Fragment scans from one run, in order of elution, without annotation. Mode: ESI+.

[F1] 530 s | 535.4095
134.9986 36
174.0856 46
265.9660 49
419.1936 38
433.2000 45
434.2447 48
435.2523 63
447.2157 100
447.3110 39
461.2277 39
463.2835 52
507.2769 48
508.2716 57
532.3674 41

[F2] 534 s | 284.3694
109.0972 100
121.1312 100
123.1145 74
135.1236 87
141.9474 80
163.1446 93
196.9703 74
204.1470 89
215.0288 93
219.1742 83
239.1453 100
240.9054 96
263.8932 78
265.2574 76

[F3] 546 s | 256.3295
97.0997 45
139.0421 45
181.1232 48
182.0912 45
185.8885 53
195.1736 47
213.9218 51
215.9229 50
217.9567 47
220.9840 41
238.2480 100
240.1035 47
243.8393 58

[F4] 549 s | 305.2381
145.1013 58
149.0233 96
216.8977 100
219.1717 53
220.0917 48
263.2315 53
268.2981 59
303.1060 27
303.1458 60

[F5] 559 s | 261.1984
130.9995 49
199.1349 53
201.0459 63
241.1990 53
259.0735 45
259.1190 100
259.2848 59

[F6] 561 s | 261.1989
78.8781 30
125.0962 39
150.9519 33
163.9902 37
208.1351 37
221.1405 29
247.1217 32
259.0781 100
259.1169 27
259.2658 30

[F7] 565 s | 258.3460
112.1104 64
217.1522 79
240.2758 63
256.1800 52
256.2967 100

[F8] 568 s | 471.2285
116.0529 78
155.1464 33
172.1153 100
226.9510 26
265.9531 28
268.0280 35
286.0351 57
395.1752 26
468.4533 29
468.5163 57
468.5387 35
469.2228 38
469.2957 62
469.3831 47

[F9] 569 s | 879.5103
116.0522 3
128.1409 3
172.1152 10
173.1154 2
286.0350 4
471.1053 100
472.1076 19
473.1030 58
474.1040 12
475.0997 7

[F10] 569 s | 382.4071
107.9697 100
215.0583 68
243.9356 72
269.2015 78
279.9093 77
378.8769 67

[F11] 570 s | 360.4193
105.0668 69
122.0956 61
158.9648 100
177.9692 59
226.9514 43
256.2791 47
315.1198 40
341.3028 33
343.2094 57
358.2191 50
358.3722 40

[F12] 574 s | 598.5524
120.9827 20
129.9883 26
151.0355 20
173.0771 22
226.9486 44
233.1290 29
297.2785 22
306.1467 20
407.1636 22
452.7538 22
595.3845 100
596.2980 28
596.3865 65
596.8985 22

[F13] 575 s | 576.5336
149.0981 48
158.9589 53
170.0568 53
226.9476 55
229.1485 52
305.1003 61
321.8606 52
339.3366 54
358.7730 72
507.2946 60
539.6629 71
573.4386 100
574.2951 64
574.4146 52

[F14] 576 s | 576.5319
243.9337 60
245.0818 59
264.9432 74
306.8874 99
385.2532 59
399.2342 77
524.3128 73
543.3955 57
564.6050 62
565.3895 66
572.1854 81
573.4435 67
573.9088 100
574.8992 73

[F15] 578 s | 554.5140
158.9561 45
199.0968 58
253.1240 52
286.9620 45
499.8520 45
518.3342 48
524.3584 53
536.9675 59
543.3793 48
544.3746 51
551.3513 46
551.8962 48
552.3546 99
552.4021 100

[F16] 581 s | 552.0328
297.3115 72
305.1783 78
306.8978 82
311.3090 91
325.2588 100
345.9013 70
356.2917 80
395.2304 72
490.2165 80
493.5792 89
499.3292 76
508.5617 72
543.8663 78
549.4208 76

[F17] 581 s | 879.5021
158.9630 8
226.9483 16
268.9591 8
286.0222 8
362.9229 8
365.0963 9
469.9237 8
471.1033 100
472.1062 14
473.1014 39
474.0476 9
474.1246 13
475.0935 8
538.7832 8

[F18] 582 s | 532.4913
177.1175 25
188.1108 34
242.2755 26
291.2366 28
298.8615 25
395.2335 54
443.2612 27
521.3684 40
521.8692 25
529.3813 27
529.8178 43
530.3364 25
530.3842 40
530.5262 100

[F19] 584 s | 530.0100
117.0874 42
127.1514 42
147.9112 43
189.0920 43
225.1262 46
238.0575 49
320.6828 46
321.3923 55
395.7382 53
514.4359 44
521.3722 100
527.2822 42
527.3869 52
528.3153 56

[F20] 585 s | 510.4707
306.8978 13
310.9177 14
375.9332 14
411.2904 14
441.3002 19
452.9459 14
453.7889 19
471.1034 22
507.3311 34
507.8090 26
508.3332 17
508.3654 25
508.5452 100
508.5790 58

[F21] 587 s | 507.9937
160.9014 37
198.1481 29
276.1578 34
298.1681 33
347.7932 34
358.2637 31
373.2102 28
425.8347 29
438.2336 29
471.1066 46
496.8054 29
499.3564 100
505.3291 29
506.3227 44

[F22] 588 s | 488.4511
212.2372 52
219.1245 66
226.9483 53
257.2232 52
268.3016 59
301.1471 56
301.2576 53
307.1718 59
327.1793 58
361.0677 60
469.1756 52
477.3394 100
478.8488 51
485.7887 93

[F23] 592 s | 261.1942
131.0860 48
241.1169 40
259.1167 100
259.2807 59

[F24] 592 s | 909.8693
158.9616 35
165.0190 26
226.9509 100
257.1602 27
265.9611 41
306.8968 25
311.2904 26
334.9205 31
430.9151 60
498.9153 27
566.8827 61
771.4759 26
772.4987 25
906.5470 38

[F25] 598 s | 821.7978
115.0794 61
243.9463 65
265.9587 81
349.9500 69
391.9537 65
462.9065 60
504.9115 61
540.8962 64
602.3366 78
620.8344 64
722.3788 68
772.5549 68
818.6516 100
819.5724 61

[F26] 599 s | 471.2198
116.0500 78
129.9926 34
172.1144 89
173.1152 35
190.0656 26
200.9524 72
209.7698 31
286.0387 51
337.1310 26
365.2136 26
408.3392 25
431.2938 25
468.3005 29
469.2920 100

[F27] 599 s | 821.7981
134.9990 59
158.9618 58
160.9751 70
189.0547 58
226.9512 100
268.9615 59
270.9737 61
297.8289 70
411.8649 64
515.0798 63
608.8732 61
613.4232 72
664.8268 67
741.4284 59

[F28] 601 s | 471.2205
116.0514 51
170.1083 23
172.1150 100
174.1020 25
202.8621 23
250.1160 25
286.0380 44
305.1285 24
327.2091 24
332.9351 25
403.1445 26
420.2657 24
468.5375 34
469.2976 80

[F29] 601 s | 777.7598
158.9619 100
174.1545 44
226.9551 69
271.0832 69
273.1411 60
346.1001 59
410.4725 52
411.2993 61
435.9006 47
556.8750 56
573.7590 53
621.4319 47
731.0779 46
740.3932 71

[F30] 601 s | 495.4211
156.9835 19
172.1203 17
177.1185 25
226.9503 100
232.1249 17
242.2799 19
288.9253 25
361.2466 21
362.9288 34
447.2228 21
455.3000 18
492.5484 25
493.2691 18
493.5516 19

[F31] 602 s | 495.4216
158.9652 29
226.9514 100
294.7941 22
294.9403 20
297.2178 18
322.7435 18
362.9263 50
363.9292 18
379.9298 18
398.1702 19
407.2259 20
415.2675 20
492.5095 18
493.5526 29

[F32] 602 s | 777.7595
132.9240 73
158.9667 84
216.9218 67
226.9611 71
290.2815 75
301.2172 73
309.2471 100
313.2665 71
382.8286 75
388.8553 78
428.2369 70
430.9177 68
495.2953 92
773.8098 71

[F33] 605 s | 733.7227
158.9670 51
174.9988 46
226.9545 100
247.1360 42
311.9514 38
324.9822 42
334.2005 41
349.2768 55
362.9227 69
397.9050 47
430.9072 66
459.3477 41
731.3809 38
731.4239 53

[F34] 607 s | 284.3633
111.0826 71
114.9450 44
123.1236 54
214.9368 48
215.0621 47
217.1048 51
226.0689 57
237.1388 51
243.1420 47
268.3014 100
282.1794 49
282.2796 56

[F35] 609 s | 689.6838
216.9107 56
226.9482 100
227.9460 46
284.1922 66
294.9453 49
297.0883 46
336.8395 61
365.0433 47
401.9362 47
420.8872 81
447.9019 46
525.3508 51
566.8614 53
630.2693 54

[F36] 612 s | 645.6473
116.0526 87
138.0936 83
226.9462 94
232.9777 92
240.9224 100
362.9334 89
439.1556 85
439.8773 79
474.0974 83
512.9324 89
534.9152 79
611.4239 81
643.4353 94
643.4763 100

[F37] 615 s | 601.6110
133.0872 59
226.9533 95
244.9296 52
265.9660 100
294.9391 80
313.2822 52
354.1317 55
444.8666 55
464.8999 66
513.2444 55
541.2719 53
598.8976 57
599.8495 59
599.8995 55

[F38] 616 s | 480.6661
116.8987 49
271.1458 50
283.1997 47
343.1346 47
362.9207 44
367.1785 48
411.2314 48
439.1267 71
441.1555 59
441.2911 100
446.7817 57
468.8934 46
478.2766 43
479.1602 51

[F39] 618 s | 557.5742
124.0814 36
216.9337 38
220.9347 37
226.9462 57
294.9344 34
342.0701 40
347.2564 36
352.8951 45
420.8719 64
424.9209 41
509.5424 32
551.3722 38
554.3712 33
555.3633 100

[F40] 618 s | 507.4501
139.1525 40
167.1038 43
186.8860 35
207.1413 53
254.2809 43
284.2878 63
285.2862 40
286.0294 50
372.1785 40
423.2696 36
427.2949 43
437.2312 100
437.3105 38
505.3379 60

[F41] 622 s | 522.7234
93.0737 54
139.0681 54
165.0269 59
184.8867 61
205.1928 53
226.9433 82
320.8651 71
354.1873 60
387.2095 53
461.3665 57
520.3043 56
520.5843 100
520.8218 53
521.2033 55

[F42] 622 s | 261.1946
187.0578 67
200.1146 58
208.9267 85
247.0800 67
259.1092 100
259.1527 73

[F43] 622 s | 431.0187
151.1360 9
158.9650 17
226.9504 100
270.9497 8
295.0615 8
303.1897 8
311.2919 12
312.2962 9
327.2102 9
362.1787 11
362.9364 10
429.1816 8
429.2472 13
429.3113 14

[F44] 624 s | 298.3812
137.0976 87
146.0792 100
177.1114 67
219.1705 92
219.9961 92
279.2368 85
283.1909 58
284.1726 83

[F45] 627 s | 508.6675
111.0389 62
172.1105 61
226.9461 61
254.2808 95
255.1739 72
262.0533 78
270.3214 72
371.1576 85
381.1888 58
409.1851 74
424.3316 69
439.5072 62
441.2875 100
505.3434 61

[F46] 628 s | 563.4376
158.9624 44
226.9501 99
294.9378 47
362.9296 100
427.2831 24
430.9128 58
431.9115 26
435.2581 52
535.2701 31
535.3008 46
536.2689 25
536.3093 31
561.3217 38
561.3974 92

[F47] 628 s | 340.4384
134.9996 100
166.0849 85
174.9020 73
184.8847 73
191.0910 96
205.0455 78
240.2229 75
250.1173 64
252.8846 73
265.2231 95
298.1702 85

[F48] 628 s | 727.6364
150.1254 77
164.9381 69
206.1696 76
226.9508 92
227.9524 77
245.1140 86
372.1749 76
454.9756 92
495.3465 86
570.3974 100
590.8741 81
638.9723 73
644.9160 73
685.4286 94

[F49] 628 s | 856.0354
158.9901 13
175.0810 11
226.9491 56
335.1734 11
440.2992 11
441.2970 100
442.3003 26
459.5367 10
583.8762 16
655.0106 11
786.1334 11
836.0571 11
852.6057 11
853.5939 16

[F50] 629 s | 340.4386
135.0035 100
301.2072 60
316.8389 69
338.2040 48
338.3430 85

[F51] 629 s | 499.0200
158.9661 23
175.1364 10
226.9513 100
230.1268 9
249.1806 11
281.9400 10
301.1257 9
354.7659 9
455.1254 10
495.3469 9
495.8449 11
496.3334 10
497.3040 13
497.3407 13

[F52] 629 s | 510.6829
226.9520 12
254.2853 17
256.2633 11
258.2778 14
270.3253 13
282.3187 11
378.9049 8
441.2978 23
471.1036 12
492.5515 9
507.3319 18
507.8080 8
508.3414 8
508.5453 100

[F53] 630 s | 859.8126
158.9593 6
226.9536 11
243.9460 8
336.9391 5
430.9060 6
439.2796 5
441.2974 100
442.2996 33
443.3068 5
456.8410 7
634.8680 5
641.9286 5
797.7752 5
799.5465 5

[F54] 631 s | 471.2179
116.0493 34
129.9843 19
158.9588 18
172.1135 100
197.9734 32
226.9505 38
265.9630 29
286.0343 44
374.9032 19
402.2567 18
403.1552 19
427.2785 44
469.2498 23
469.3852 30

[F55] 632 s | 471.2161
116.0559 69
129.9853 77
172.1165 87
173.1193 75
265.9609 75
270.9761 62
287.0365 54
305.2836 45
468.3029 89
468.7969 50
469.2522 59
469.2862 100
469.3275 56
469.3884 63

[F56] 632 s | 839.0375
158.9645 24
226.9497 100
265.9674 11
362.9246 18
421.3276 12
430.9084 27
441.3002 13
452.2896 12
498.9026 13
566.8845 38
634.8745 24
702.8537 16
775.5375 13
837.4515 12

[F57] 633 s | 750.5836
158.9672 10
226.9496 12
339.0429 8
436.9470 9
573.2009 8
648.9000 10
683.4151 10
693.3503 11
695.3495 8
709.3779 100
710.3787 44
711.3793 43
712.3823 31
747.4590 12

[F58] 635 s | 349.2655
123.1223 41
160.1419 54
189.9163 42
213.2382 46
227.1699 45
246.1128 42
265.9537 46
281.9040 35
283.0914 48
289.2172 42
347.1712 100
347.2542 43
347.2888 38

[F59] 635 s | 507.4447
226.9606 12
232.9793 12
240.2670 11
259.2856 13
284.2980 17
368.9487 11
371.1620 12
388.3253 11
441.2961 100
442.3001 33
469.3452 12
473.4449 12
505.3309 13
505.5031 13

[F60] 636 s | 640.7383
172.1218 25
226.9507 26
245.0370 25
283.2629 100
284.2626 58
300.9678 23
311.2948 23
357.2598 35
362.9310 36
558.2802 30
570.3251 31
606.8815 24
607.8769 25
611.9358 29

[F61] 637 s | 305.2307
173.1098 73
175.0762 98
194.9172 63
212.2369 77
237.1389 60
245.1302 68
273.0874 72
274.1472 100
287.1125 70
303.0984 73
303.1432 70

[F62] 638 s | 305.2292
184.1096 50
185.1126 52
198.2230 47
213.2467 49
264.7315 47
265.1687 45
302.2115 40
303.1127 48
303.1450 100
303.1981 45

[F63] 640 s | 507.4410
207.1255 8
226.9530 16
232.1389 8
282.3257 9
284.2888 10
305.0997 8
437.2309 19
438.2044 12
441.2957 100
442.2979 36
443.3291 8
467.5015 8
504.3159 9
505.3379 14

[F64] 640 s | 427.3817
153.9778 11
213.1827 9
222.9222 10
226.9491 100
288.9192 10
311.2895 28
312.2976 7
326.1796 12
357.1466 8
385.2390 7
424.4851 8
425.2422 9
425.2776 11
425.3543 9

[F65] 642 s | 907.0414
158.9641 28
226.9515 100
227.9540 17
228.9488 15
362.9233 15
430.9220 22
441.2944 24
498.8898 17
566.9043 24
634.8807 27
702.8666 34
770.8495 19
838.8273 16
903.5697 23

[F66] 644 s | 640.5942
159.1163 34
200.9669 28
226.9499 83
283.2639 100
284.2646 40
294.9336 37
301.7210 32
362.9237 45
441.2845 42
511.5590 29
637.4237 45
638.4696 49
638.7841 29
638.9752 32

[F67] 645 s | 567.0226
158.9628 50
226.9498 84
282.3120 15
294.9388 27
362.9282 100
430.9101 67
441.2949 15
475.3866 11
498.8981 14
530.5323 16
564.4297 24
564.6266 15
565.2710 12
565.3439 14

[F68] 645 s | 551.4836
130.1575 100
137.1075 57
188.0645 60
199.0954 61
226.9501 49
243.9420 90
257.0764 48
290.7997 48
298.3500 52
420.2737 52
482.2563 48
493.5572 48
508.5458 67
548.5846 76

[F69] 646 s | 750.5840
158.9666 2
693.3498 5
694.3479 2
709.3801 100
710.3838 47
711.3787 47
712.3802 20
713.3803 4

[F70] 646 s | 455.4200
175.0121 100
216.9177 51
229.1022 68
255.2864 53
315.9796 56
317.2188 53
320.8793 55
385.1868 56
389.3963 56
411.9771 59
413.2615 64
433.0468 62
452.2939 54
453.2112 54

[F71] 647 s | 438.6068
55.9202 38
141.8896 40
147.1180 49
158.9655 37
163.1191 39
165.0128 39
231.2213 50
264.0749 47
302.9800 41
315.1539 85
320.8581 44
371.1629 100
436.2497 39
436.4845 53

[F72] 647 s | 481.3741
226.2501 4
292.1481 4
293.0943 4
310.1216 4
311.1245 4
315.1523 4
373.2223 4
395.2329 4
441.2966 100
442.2271 4
442.2985 61
443.2988 9
478.2190 4
478.3083 8

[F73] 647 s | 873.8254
226.9499 13
242.9359 11
270.9822 11
323.0073 9
430.9100 10
441.2945 85
442.2986 43
454.4919 14
455.3134 100
455.4962 14
456.3149 22
457.2672 19
593.2770 17
830.2781 10

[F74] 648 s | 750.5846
226.9493 5
653.3194 2
693.3435 6
694.3486 3
695.3431 3
709.3801 100
710.3843 41
711.3781 48
712.3812 20
713.3887 5

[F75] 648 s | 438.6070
122.0978 32
127.1509 35
154.0298 55
229.7353 41
232.9766 34
242.3070 38
279.0584 43
301.1716 34
315.1574 60
331.1761 32
351.1560 46
371.1696 100
435.2278 48
436.3139 61

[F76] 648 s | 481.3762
129.9937 6
162.9389 5
275.1699 5
314.0693 5
315.1578 5
326.9567 6
362.9539 5
441.2978 100
442.2988 21
443.3025 9
449.2111 5
475.9247 5
477.4669 7
478.3056 9

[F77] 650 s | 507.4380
156.0614 15
247.2128 13
282.3122 17
288.1488 15
306.8611 15
322.8679 14
394.8929 12
441.2968 100
441.3418 25
442.3094 37
487.8354 13
504.5085 17
505.3235 20
505.3694 13

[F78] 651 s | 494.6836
150.1309 9
158.9659 9
226.9520 68
252.8857 14
270.2804 9
288.9576 10
301.1198 9
355.9899 10
455.3134 100
456.3141 58
457.3163 10
457.3668 11
463.7889 11
479.2686 10

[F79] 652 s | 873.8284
226.9499 15
265.9602 5
315.1530 6
316.1641 7
438.5045 7
439.4977 6
439.5309 5
441.2967 100
442.2996 32
443.3029 5
455.3114 66
456.3135 29
457.3186 6
458.2736 6

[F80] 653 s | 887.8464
226.9498 22
227.9556 14
300.9923 10
325.0654 9
339.9825 10
356.0090 11
430.9094 14
455.3121 100
456.3169 66
456.5113 10
471.2851 12
711.3853 10
721.4869 9
821.8368 10

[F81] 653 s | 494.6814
158.9629 9
184.1154 9
226.9515 54
329.1734 8
355.8888 9
362.9250 10
391.2051 8
424.4696 8
430.9109 12
436.4785 12
455.1301 12
455.3129 100
456.3172 34
492.5674 8

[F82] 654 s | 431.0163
78.9209 7
127.1476 8
128.1513 8
149.0235 19
158.9640 29
205.1773 8
226.9516 100
226.9810 10
292.9445 8
311.2972 12
428.2897 8
429.1759 12
429.2789 10
429.3182 23

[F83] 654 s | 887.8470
140.9928 7
158.9624 10
226.9508 17
315.1617 7
430.9085 7
455.3123 100
456.3138 53
457.3242 10
469.3667 6
471.2913 12
472.8260 7
711.3839 6
750.9827 7
884.5029 8

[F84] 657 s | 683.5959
108.0780 38
116.0578 41
208.9482 35
226.9523 100
243.9346 35
251.1358 48
263.1220 38
381.1443 36
430.9253 50
597.3183 47
601.2870 38
635.3286 37
663.9195 49
681.4358 47

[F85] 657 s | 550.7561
106.0644 44
122.0912 88
130.1578 99
162.9389 46
254.2862 75
276.9352 46
283.3091 52
298.3481 100
357.2975 59
481.2615 83
493.5478 45
503.2455 46
508.5312 83
548.5955 48

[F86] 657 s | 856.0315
226.9491 58
243.9327 9
301.1336 10
311.9330 9
427.2809 11
433.9378 9
438.5016 29
439.5109 28
441.2981 100
442.3022 48
553.3783 9
583.8877 12
651.8695 11
719.8586 16

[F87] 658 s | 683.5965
158.9636 51
215.0024 60
226.9521 100
252.1297 51
324.9447 59
343.1295 52
408.9535 65
409.1708 50
442.2834 49
461.1219 66
599.3655 52
650.4070 51
681.4026 56
681.4392 83

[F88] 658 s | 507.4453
122.0691 17
158.9655 15
254.2827 12
256.2632 12
284.2943 18
300.9710 29
373.2067 12
428.3145 12
441.2970 100
442.3059 26
501.7455 12
504.5125 17
505.3374 13
505.5169 21

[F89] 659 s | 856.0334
226.9513 41
311.9360 12
315.1524 15
362.9260 13
430.9209 17
438.5058 30
439.5022 11
441.2972 100
442.3035 25
443.3011 13
455.3137 12
456.3148 18
583.8752 22
719.8607 11

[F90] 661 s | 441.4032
150.0283 4
243.2973 5
315.1566 6
343.9040 4
358.9539 4
371.1624 5
372.1676 6
438.2373 8
438.2852 5
438.4461 4
438.5028 100
439.2749 4
439.3468 4
439.5068 97

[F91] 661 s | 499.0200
158.9643 21
226.9514 59
226.9898 9
227.9491 13
252.8696 9
294.9483 8
362.9272 15
430.9179 10
455.3151 100
456.3214 24
496.5408 9
496.5734 11
497.3408 10
497.3932 10

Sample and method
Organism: Cyanobacteria
Instrument: maXis
Preparation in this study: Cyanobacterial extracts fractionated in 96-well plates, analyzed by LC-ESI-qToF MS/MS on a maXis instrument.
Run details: method: LC-ESI-qToF MS/MS, maXis
Dataset: Cyanobacteria
